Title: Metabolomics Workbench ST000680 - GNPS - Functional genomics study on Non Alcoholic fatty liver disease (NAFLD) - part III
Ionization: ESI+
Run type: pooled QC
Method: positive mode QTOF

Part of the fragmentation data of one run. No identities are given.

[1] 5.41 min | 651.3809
above 40% of base peak: 651.381
10-40%: 595.308 / 309.180 / 159.083
below 10%: 231.079 / 253.115 / 184.072 / 215.138 / 634.455 / 302.145 / 311.262 / 616.502 / 175.021 / 251.109 / 215.148 / 483.220 / 107.049 / 539.265

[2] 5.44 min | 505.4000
above 40% of base peak: 59.063
10-40%: 165.094 / 235.106

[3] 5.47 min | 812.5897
above 40% of base peak: 754.538
10-40%: 627.524 / 184.074
below 10%: 626.520 / 625.524

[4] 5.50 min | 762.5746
above 40% of base peak: 704.524 / 762.569
10-40%: 184.073
below 10%: 577.514

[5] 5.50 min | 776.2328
above 40% of base peak: 776.234
10-40%: 371.102 / 355.070 / 445.121 / 429.089 / 741.196 / 281.052 / 503.106 / 341.017
below 10%: 297.082 / 223.063 / 266.998 / 519.139 / 389.112 / 415.036 / 593.459 / 717.450 / 207.031

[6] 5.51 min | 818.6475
above 40% of base peak: 731.544
10-40%: 340.292 / 184.072 / 364.296 / 801.566 / 219.174 / 745.464 / 339.287 / 760.574 / 365.299 / 363.289 / 783.562 / 730.533
below 10%: 801.531 / 730.557 / 341.294 / 220.176 / 364.187

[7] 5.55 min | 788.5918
above 40% of base peak: 730.540
10-40%: 788.593 / 184.073

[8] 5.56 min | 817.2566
above 40% of base peak: 817.258 / 730.539 / 744.457 / 219.176
10-40%: 363.288 / 800.559 / 339.289 / 688.403 / 340.293 / 184.069 / 782.545 / 526.302
below 10%: 364.300 / 576.266 / 308.132 / 364.284 / 338.269 / 59.062

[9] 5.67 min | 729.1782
above 40% of base peak: 184.072
10-40%: 726.521 / 185.074 / 705.546
below 10%: 693.432 / 476.321 / 725.536 / 219.174 / 667.427 / 125.001 / 704.541 / 220.180

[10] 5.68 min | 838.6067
above 40% of base peak: 780.554
10-40%: 838.604 / 184.073

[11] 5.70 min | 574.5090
above 40% of base peak: 313.274
10-40%: 279.158 / 149.024 / 205.084
below 10%: 227.200 / 539.484 / 557.478 / 539.455 / 191.178 / 285.238 / 521.453 / 464.294

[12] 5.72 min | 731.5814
above 40% of base peak: 184.073
10-40%: 185.076
below 10%: 729.208 / 125.000

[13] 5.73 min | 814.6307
above 40% of base peak: 756.554
10-40%: 184.073

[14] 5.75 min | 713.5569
above 40% of base peak: 713.548
10-40%: 572.473 / 654.479
below 10%: 530.482 / 530.506 / 571.461

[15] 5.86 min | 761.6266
above 40% of base peak: 703.575
10-40%: 184.073
below 10%: 576.509

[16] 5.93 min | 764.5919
above 40% of base peak: 706.539
10-40%: 764.585 / 184.073 / 623.503

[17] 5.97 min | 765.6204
above 40% of base peak: 624.505 / 707.540
10-40%: 184.073
below 10%: 623.499 / 706.536 / 337.274 / 338.277

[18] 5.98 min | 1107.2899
above 40% of base peak: 754.533
10-40%: 727.567 / 728.529 / 695.470 / 732.555 / 669.487
below 10%: 728.584 / 755.563 / 728.571 / 756.531 / 704.570 / 571.475 / 668.503 / 726.554 / 732.527 / 728.485 / 549.501 / 755.538

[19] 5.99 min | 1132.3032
above 40% of base peak: 1132.301 / 754.534 / 778.535
below 10%: 695.467 / 571.473 / 719.460 / 755.560 / 756.548 / 732.563 / 755.524

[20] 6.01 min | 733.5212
above 40% of base peak: 184.074 / 185.076
10-40%: 731.221
below 10%: 125.001 / 86.098

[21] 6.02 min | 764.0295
above 40% of base peak: 623.504
10-40%: 764.030 / 705.604 / 578.526
below 10%: 337.275 / 578.504 / 577.530 / 184.075 / 579.508

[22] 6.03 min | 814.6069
above 40% of base peak: 756.555
10-40%: 629.543 / 814.598 / 184.072
below 10%: 628.537 / 754.521

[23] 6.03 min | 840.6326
above 40% of base peak: 782.570
10-40%: 840.625 / 184.074
below 10%: 655.554

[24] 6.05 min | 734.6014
above 40% of base peak: 184.073 / 185.076
10-40%: 186.077
below 10%: 732.209 / 125.000

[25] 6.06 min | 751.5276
above 40% of base peak: 751.529
10-40%: 478.327 / 476.315
below 10%: 610.501 / 549.493 / 711.443 / 623.391 / 624.412 / 477.308 / 566.532 / 450.305 / 476.258 / 417.240 / 749.127 / 496.294 / 623.415 / 184.066 / 579.175

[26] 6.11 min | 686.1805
above 40% of base peak: 686.185 / 355.072 / 371.102
10-40%: 281.052 / 429.087 / 297.082
below 10%: 223.063 / 266.999 / 207.033 / 341.019 / 373.081 / 669.153

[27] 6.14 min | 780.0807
above 40% of base peak: 759.571 / 721.477 / 184.073 / 758.565 / 597.488
10-40%: 760.572 / 575.494 / 721.546 / 721.517
below 10%: 185.077 / 146.984 / 732.562 / 754.512 / 754.528 / 780.074

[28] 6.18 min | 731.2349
above 40% of base peak: 184.074
below 10%: 713.577 / 125.001

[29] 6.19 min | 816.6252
above 40% of base peak: 758.572
10-40%: 816.624 / 184.074

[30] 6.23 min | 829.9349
above 40% of base peak: 184.073
10-40%: 811.589 / 629.558 / 629.524 / 746.557 / 771.543 / 811.620 / 812.584 / 758.563 / 811.646
below 10%: 647.511 / 771.588 / 758.599 / 185.078 / 811.560 / 809.580

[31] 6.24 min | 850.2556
above 40% of base peak: 850.249
10-40%: 355.070 / 371.101 / 445.118 / 341.020 / 429.089 / 815.221 / 281.051
below 10%: 665.556 / 297.080 / 503.098 / 651.511 / 519.135 / 223.064 / 266.993 / 577.136 / 415.043 / 389.108

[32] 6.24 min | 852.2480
above 40% of base peak: 852.250
10-40%: 355.073 / 356.076 / 667.571
below 10%: 431.092 / 357.062 / 817.190 / 429.088 / 373.108 / 371.097 / 281.052 / 430.098 / 765.504 / 343.029 / 372.120 / 446.107 / 357.079 / 297.088

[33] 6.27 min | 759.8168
above 40% of base peak: 184.072
10-40%: 185.075 / 757.150 / 125.000
below 10%: 184.962 / 86.098

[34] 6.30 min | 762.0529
above 40% of base peak: 184.073
10-40%: 185.076 / 186.078
below 10%: 577.517 / 187.083 / 746.577 / 759.562 / 124.999

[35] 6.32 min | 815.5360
above 40% of base peak: 630.552
10-40%: 674.521 / 629.550
below 10%: 673.520 / 808.582 / 755.464

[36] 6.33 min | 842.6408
above 40% of base peak: 784.586
10-40%: 842.637 / 184.073

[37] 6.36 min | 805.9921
above 40% of base peak: 747.574
10-40%: 184.073 / 746.571 / 747.500
below 10%: 785.586 / 784.591 / 623.502 / 650.506 / 650.548 / 748.545 / 747.646

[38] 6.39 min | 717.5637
above 40% of base peak: 576.507
10-40%: 575.504

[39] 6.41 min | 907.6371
above 40% of base peak: 630.555
10-40%: 629.550 / 890.588

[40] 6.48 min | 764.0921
above 40% of base peak: 623.500 / 579.535
10-40%: 734.563 / 625.525 / 184.077
below 10%: 186.077 / 551.500 / 578.506 / 721.501 / 601.513

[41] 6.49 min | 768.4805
above 40% of base peak: 627.527
10-40%: 626.525 / 625.521
below 10%: 340.294 / 339.290 / 341.297

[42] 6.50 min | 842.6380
above 40% of base peak: 784.585
10-40%: 842.637 / 184.073

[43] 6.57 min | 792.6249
above 40% of base peak: 651.535
10-40%: 734.566 / 184.073
below 10%: 365.304 / 607.557

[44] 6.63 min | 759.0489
above 40% of base peak: 184.072
10-40%: 185.074
below 10%: 577.514 / 86.098

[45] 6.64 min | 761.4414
above 40% of base peak: 184.072
10-40%: 185.074 / 759.160
below 10%: 124.999 / 184.961 / 184.855 / 86.097 / 497.342

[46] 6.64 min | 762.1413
above 40% of base peak: 184.073
10-40%: 185.076
below 10%: 125.000 / 186.078

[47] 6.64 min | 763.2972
above 40% of base peak: 184.073
10-40%: 185.076 / 186.078
below 10%: 124.999

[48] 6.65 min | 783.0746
above 40% of base peak: 723.498 / 599.507
10-40%: 577.534 / 724.499 / 599.476 / 184.076 / 762.580 / 600.500 / 761.607 / 724.529
below 10%: 599.539 / 146.981 / 761.571 / 760.596 / 578.517 / 441.239

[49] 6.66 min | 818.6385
above 40% of base peak: 760.586
10-40%: 818.639 / 184.073

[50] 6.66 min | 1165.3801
above 40% of base peak: 760.583 / 810.601
10-40%: 1165.365
below 10%: 761.589 / 782.566 / 184.073 / 809.597 / 783.569 / 762.597 / 811.607 / 787.597 / 808.585

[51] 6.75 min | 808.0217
above 40% of base peak: 787.602 / 786.599 / 749.507 / 625.517 / 184.072 / 788.605
10-40%: 603.535
below 10%: 185.076 / 504.340 / 806.003

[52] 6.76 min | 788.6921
above 40% of base peak: 184.072 / 185.075
10-40%: 186.077 / 786.086
below 10%: 125.000 / 523.358 / 524.361

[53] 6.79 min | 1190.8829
above 40% of base peak: 808.582 / 786.598 / 1190.891 / 809.581 / 787.609
below 10%: 788.631 / 184.077 / 787.566 / 749.521 / 801.606 / 625.507 / 749.499 / 626.504

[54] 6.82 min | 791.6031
above 40% of base peak: 791.612
10-40%: 606.557 / 650.520
below 10%: 184.074 / 651.538 / 748.499 / 185.076 / 186.077 / 786.609 / 774.599 / 668.525 / 718.531 / 187.082 / 628.537 / 749.486 / 164.008 / 605.568 / 605.544

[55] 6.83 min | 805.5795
above 40% of base peak: 805.578 / 577.526
10-40%: 718.545 / 718.518 / 620.566
below 10%: 747.602 / 504.343 / 664.529 / 786.598 / 184.071 / 718.570 / 603.528 / 606.555 / 760.593 / 746.570

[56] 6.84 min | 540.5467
above 40% of base peak: 522.516
10-40%: 265.272 / 264.269 / 266.275 / 504.504
below 10%: 283.283 / 253.272 / 520.510

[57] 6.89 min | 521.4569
above 40% of base peak: 521.457
10-40%: 265.272 / 264.268
below 10%: 503.506 / 283.280 / 253.273 / 491.502 / 252.270 / 236.237 / 282.283 / 519.797 / 265.248 / 95.088 / 503.534 / 237.234 / 237.250

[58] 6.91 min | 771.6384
above 40% of base peak: 630.543
10-40%: 628.537 / 629.539
below 10%: 342.308 / 184.074 / 343.310

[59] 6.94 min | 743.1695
above 40% of base peak: 602.524 / 603.529
10-40%: 601.514
below 10%: 313.280 / 313.267 / 604.534 / 601.545

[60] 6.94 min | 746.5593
above 40% of base peak: 605.543 / 746.565
10-40%: 604.541 / 603.536
below 10%: 184.074
